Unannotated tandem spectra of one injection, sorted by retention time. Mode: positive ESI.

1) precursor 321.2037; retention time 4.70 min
83.0832:6 84.0520:10 85.0659:8 97.0965:7 110.0987:6 123.0762:10 133.0651:6 150.0622:7 152.1108:9 179.1408:9 182.0210:8 186.0885:6 202.0517:7 215.0217:13 219.0568:15 219.1354:6 223.1734:6 225.0661:7 247.1660:6 248.1599:9 252.9507:10 277.0678:7 277.1142:7 279.1165:7 297.1064:7 319.0382:7 319.1848:14 321.2024:100

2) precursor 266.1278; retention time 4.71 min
89.0212:10 128.9823:8 131.0009:9 140.0062:38 149.0063:8 149.0491:9 154.0009:41 163.0066:51 172.9730:10 182.0346:100 190.9864:14 191.0384:53 201.0435:17 203.0592:12 208.9964:12 209.0515:8 210.0658:83 211.0707:9 219.0551:25 220.0585:9 221.0677:9 227.0112:9 237.0610:34 238.0560:9 238.0956:36 247.0553:12 247.1139:8 247.1554:12

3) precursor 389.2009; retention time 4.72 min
140.0080:4 154.0029:12 163.0072:16 182.0336:14 191.0393:9 201.0440:6 210.0666:24 219.0628:12 221.0658:4 229.0368:4 237.0636:6 238.0958:53 247.0485:5 247.1002:3 265.0625:5 266.1278:100 267.1300:6 268.1246:5 306.9967:6 321.1237:10 345.0501:3 349.1125:5

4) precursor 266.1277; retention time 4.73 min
89.0204:25 108.9609:9 111.0981:12 114.0059:20 144.9805:8 145.0851:16 147.0352:12 151.0469:11 153.9497:9 154.0063:14 163.0085:81 167.0668:9 168.0637:9 182.0346:100 191.0145:16 191.0378:15 201.0444:26 207.0543:12 209.1208:11 210.0588:49 219.0526:47 219.0700:33 237.0656:29 238.0896:54 240.0971:11 243.0853:9 246.0991:13 247.0996:9

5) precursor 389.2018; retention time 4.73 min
99.0820:10 130.0735:9 135.1137:10 154.0040:15 154.9669:9 163.0061:18 182.0375:10 191.0379:17 207.0602:13 210.0662:20 210.1758:9 215.0172:10 219.0731:10 221.1580:9 225.0654:10 237.0633:12 238.0517:9 238.0987:75 253.0268:9 256.2166:9 265.0617:14 266.1290:100 269.1569:10 279.1500:9 293.0461:10 321.1230:15 355.1117:10 387.1607:10

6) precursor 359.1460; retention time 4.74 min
79.0529:4 100.0454:4 105.0324:4 119.0828:5 127.1103:5 129.0172:5 149.0590:4 150.0922:7 162.0251:4 163.0732:100 164.0803:16 174.8811:5 177.1207:4 201.0405:5 213.0693:5 215.0274:6 217.1587:5 221.1175:4 227.1290:8 236.1558:4 249.1872:5 251.1215:5 303.1178:5 325.1604:4 342.3121:7 351.2446:9 357.1815:5 359.1461:83

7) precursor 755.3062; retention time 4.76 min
149.0937:4 150.0638:3 157.1027:4 167.0828:6 180.0871:4 195.1135:8 211.0323:4 211.1046:3 253.1626:6 270.7707:3 275.0492:3 313.1762:4 335.1583:4 344.8395:3 365.1387:3 395.1702:4 441.1814:5 515.2214:3 575.2433:9 576.2545:4 635.2690:12 636.2744:4 695.2909:18 696.3085:5 697.2958:4 712.8060:3 752.3881:3 755.3096:100

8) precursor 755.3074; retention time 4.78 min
89.0577:3 129.0656:3 131.0851:3 145.1008:4 159.1168:3 167.0892:3 169.0947:3 170.1051:3 180.1005:5 195.1133:7 253.1560:16 279.1587:3 313.1802:6 361.1681:3 395.1791:6 433.2207:3 445.2302:3 455.2061:3 515.2231:7 531.2225:4 575.2430:7 635.2723:23 636.2742:7 637.2622:3 695.2893:40 696.2740:9 697.2938:5 755.3090:100

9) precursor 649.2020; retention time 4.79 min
151.0677:3 335.0891:34 336.0853:6 337.1049:100 338.1104:17

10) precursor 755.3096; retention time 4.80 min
131.0849:3 145.0982:2 147.0778:1 162.0557:2 165.0678:2 169.0863:2 195.1175:3 196.1194:2 253.1582:6 271.1614:2 313.1819:3 335.1603:2 361.2068:2 395.1869:2 455.1992:2 515.2215:2 516.2302:3 571.0978:2 575.2491:2 635.2466:3 635.2789:3 636.2657:5 695.2893:15 696.2790:4 697.2972:2 753.4045:1 753.4548:2 755.3104:100

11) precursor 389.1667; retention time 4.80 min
105.0315:53 111.0781:58 124.9999:72 125.0944:60 126.0912:63 131.0850:53 135.1186:72 147.1152:53 149.0586:77 155.1080:63 161.1097:56 185.1312:70 215.0231:56 215.1819:72 219.1343:81 275.1601:60 278.0515:56 279.0587:60 282.8733:56 291.0427:60 293.2097:56 297.2229:58 311.0493:63 357.6636:65 369.9164:67 371.1469:56 373.2524:58 387.2263:100

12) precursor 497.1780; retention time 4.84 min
181.1352:3 194.9986:3 213.2429:3 221.1186:3 231.1338:4 249.0537:3 259.0880:4 261.1099:23 265.1611:4 283.1699:3 303.0316:3 314.2234:3 315.0131:3 337.0981:3 338.1026:4 403.0672:3 409.0475:3 463.3651:9 477.1334:4 477.2501:5 481.2859:3 481.3754:4 492.7902:3 494.2738:3 495.1969:4 495.2587:3 495.2936:3 497.1784:100

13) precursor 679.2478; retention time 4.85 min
131.0720:3 153.0671:4 153.0917:4 178.9953:3 191.1072:3 243.1013:4 256.1542:5 257.0814:3 269.1478:3 301.2869:4 333.1472:3 337.1061:60 338.1138:5 343.1152:4 345.0891:4 355.2028:3 365.0562:4 365.1384:100 366.1416:15 367.1678:4 369.1926:4 420.1515:3 424.2008:3 439.1417:4 446.2368:4 645.3198:3 665.3698:4 677.4265:7

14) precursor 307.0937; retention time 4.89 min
108.0820:5 147.0416:6 149.0635:5 154.1116:4 161.0508:4 165.9840:5 175.0589:5 177.0606:5 181.1161:6 189.0843:5 197.0111:5 212.0015:5 215.0201:5 215.1305:5 217.1145:5 221.0988:6 223.0998:6 231.1863:7 236.1184:5 261.1851:6 271.0536:5 288.1892:4 289.1159:5 290.1663:4 291.1991:9 292.1555:7 305.1577:5 307.0949:100

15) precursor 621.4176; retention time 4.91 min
85.0278:2 117.0904:3 123.0780:2 177.0831:2 227.1346:2 229.1566:2 239.1397:2 261.1085:2 271.0868:2 303.1225:2 307.0930:3 308.0964:4 309.1722:2 329.9522:2 337.1040:4 365.0374:2 381.1245:2 388.1896:2 393.9683:2 415.2602:2 426.1489:2 446.8280:2 505.2484:2 561.2631:2 561.3137:2 619.3135:2 619.4593:2 621.4193:100

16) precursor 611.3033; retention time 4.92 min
133.0990:4 149.0599:5 151.0879:6 159.1169:4 180.9037:4 213.1487:4 218.0172:3 235.1880:4 255.1741:4 277.2160:4 297.2302:4 337.1030:4 349.2712:3 365.1346:12 366.1068:4 366.1331:5 393.0752:4 417.0846:4 423.2079:8 437.2122:6 549.0468:4 571.2975:4 590.5481:4 595.4492:4 608.3814:6 609.3070:7 609.3947:4 611.3046:100

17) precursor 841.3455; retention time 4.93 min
145.1021:5 157.1002:4 166.0770:3 167.0838:3 182.1035:4 193.1003:4 199.1057:3 235.1620:3 242.9982:3 279.1753:5 297.1858:3 358.2870:3 421.2001:5 451.0358:3 469.0613:3 481.2198:4 541.2434:4 601.2708:8 661.2922:3 662.2632:3 721.3047:6 743.3383:3 751.9250:4 781.3228:21 782.3259:5 839.3768:4 839.4529:3 841.3486:100

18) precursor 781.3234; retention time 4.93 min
80.0110:5 121.0990:5 131.0818:7 137.0915:5 180.0963:7 206.0784:5 279.1761:13 280.1759:7 309.2583:7 355.2555:11 365.1000:5 373.2756:11 374.2090:6 384.1291:5 391.2773:11 429.2430:4 481.2284:8 484.8096:5 554.7292:4 570.3172:5 601.2539:8 661.2728:8 681.7850:5 721.3026:27 778.4664:5 778.8629:5 779.4512:9 781.3268:100

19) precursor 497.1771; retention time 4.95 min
135.1196:1 136.0818:1 141.0911:1 149.0604:1 163.0792:1 182.1087:1 195.0710:1 203.1207:1 233.0792:7 234.0809:2 240.1825:1 261.1079:2 269.1326:1 298.7603:1 305.1055:1 333.1030:1 334.1973:1 352.7452:1 381.0942:11 382.0710:1 382.0958:1 461.3257:1 463.3551:1 464.3596:1 479.3126:1 494.3153:1 495.1561:1 497.1780:100

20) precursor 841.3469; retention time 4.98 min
86.0951:3 95.0472:2 117.0674:3 129.0695:3 143.0863:3 173.0933:2 181.0999:4 183.1139:4 194.1051:2 211.1188:2 221.1338:3 279.1719:8 339.1964:10 340.1959:4 421.1905:4 481.2215:4 541.2274:4 542.2417:2 561.1245:3 601.2711:7 602.2801:2 661.2813:5 721.3039:9 722.3013:3 781.3267:14 782.3328:7 783.3416:5 841.3463:100

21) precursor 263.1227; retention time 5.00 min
79.0523:9 81.0671:10 91.0509:12 95.0868:21 98.9784:13 105.0209:12 105.0386:15 118.0267:28 121.0991:23 123.1134:10 130.9997:23 141.1238:14 145.0798:10 145.1034:12 147.0280:12 149.0123:36 156.0350:78 163.1447:8 167.0230:21 171.1175:10 192.1798:9 204.1118:10 209.0225:11 212.1341:12 241.9839:11 245.0351:13 261.1086:46 263.1217:100

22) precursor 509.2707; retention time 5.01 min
109.0999:8 119.0809:7 131.0893:6 153.0713:6 188.0332:5 203.1493:5 210.1582:7 221.1035:5 261.1158:15 265.1664:6 268.9373:5 276.0468:7 306.0366:6 318.1749:7 340.1018:6 344.2794:14 396.1020:5 458.3407:6 478.3299:6 498.1838:6 498.7561:7 505.2721:6 506.2901:16 506.3532:12 507.2130:7 507.2762:10 507.3414:7 509.2753:100

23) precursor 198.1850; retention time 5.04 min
81.0319:7 86.0589:21 111.1157:7 118.9194:7 133.0036:6 137.1308:7 149.0119:7 157.0142:6 169.0643:6 184.1008:6 198.1858:100

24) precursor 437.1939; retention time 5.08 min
101.0525:3 101.0689:4 116.0685:4 119.0866:3 123.0794:3 130.9989:3 153.0934:4 163.1450:5 202.1269:4 223.0606:4 232.0308:3 235.1266:5 245.0758:6 250.1947:5 265.0182:4 273.0940:3 283.1737:4 294.1604:4 295.2618:4 299.0118:4 372.7103:4 382.2584:5 399.0119:4 408.1747:5 417.2563:3 426.7432:4 435.3333:11 437.1937:100

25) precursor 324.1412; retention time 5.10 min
99.0816:9 105.0335:18 119.0834:11 123.1155:18 133.0248:10 133.0546:9 135.1178:16 151.0778:12 151.1073:10 155.0319:59 201.1259:9 215.0219:9 216.1592:11 229.0388:10 246.1406:13 263.0184:11 264.1369:11 267.0859:11 271.1292:11 277.1402:53 278.1406:17 279.1237:17 283.0568:11 287.1569:9 293.0778:18 296.9380:9 322.1949:14 324.1430:100

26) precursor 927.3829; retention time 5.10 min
305.1913:6 453.9547:3 507.2326:5 565.9569:4 677.9668:6 748.3221:4 791.0048:6 791.9968:3 807.3438:5 808.3469:4 867.3572:12 868.3838:3 922.0073:4 922.8353:3 923.0142:100 923.4230:4 924.0157:31 927.3845:79

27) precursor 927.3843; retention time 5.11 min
157.0994:3 166.0753:3 167.0901:3 205.1043:3 247.1461:3 250.9150:4 305.1893:5 306.1924:3 321.9277:5 365.2079:8 426.2304:3 451.9575:3 507.2449:3 567.2565:4 627.2786:4 678.9907:4 679.9810:3 687.2947:7 747.3131:6 789.9844:3 790.9831:6 807.3396:10 867.3611:23 868.3620:13 922.9380:3 923.0110:78 924.0128:29 927.3828:100

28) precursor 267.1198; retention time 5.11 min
109.1016:5 117.0856:7 123.0810:8 128.0448:4 146.1081:5 154.9401:8 157.0494:8 181.1403:6 185.0176:7 205.1921:7 210.8997:8 212.1421:9 226.0940:5 239.0268:6 250.2144:6 250.9923:5 255.0922:6 265.2299:5 265.2590:5 267.1182:100

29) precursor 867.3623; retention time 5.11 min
162.0981:4 177.0599:6 177.1697:5 181.0542:5 181.1097:4 185.0949:5 192.0906:8 207.1311:6 224.1428:7 247.1450:6 305.1882:11 333.2147:5 425.2370:6 473.2370:6 491.3114:5 521.1025:5 554.8169:5 567.2581:9 625.0140:5 627.2806:9 688.2974:7 747.3052:8 758.8377:5 807.3471:31 808.3692:12 809.3474:8 863.5300:9 867.3621:100

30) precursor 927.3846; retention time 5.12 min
131.0840:2 141.0698:2 157.1019:3 167.0845:3 179.0857:2 247.9292:3 305.1872:2 306.1910:2 365.2156:4 425.2336:2 507.2500:3 627.2806:4 677.9818:2 678.9858:3 687.3031:5 688.3060:2 747.3174:4 790.9932:5 807.3502:5 867.2861:2 867.3616:19 868.3667:3 922.0127:3 923.0150:57 923.4529:2 924.0178:24 925.0155:2 927.3845:100

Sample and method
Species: Homo sapiens
Mass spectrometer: maXis
Run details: material: feces
Dataset: Danone fermentation study
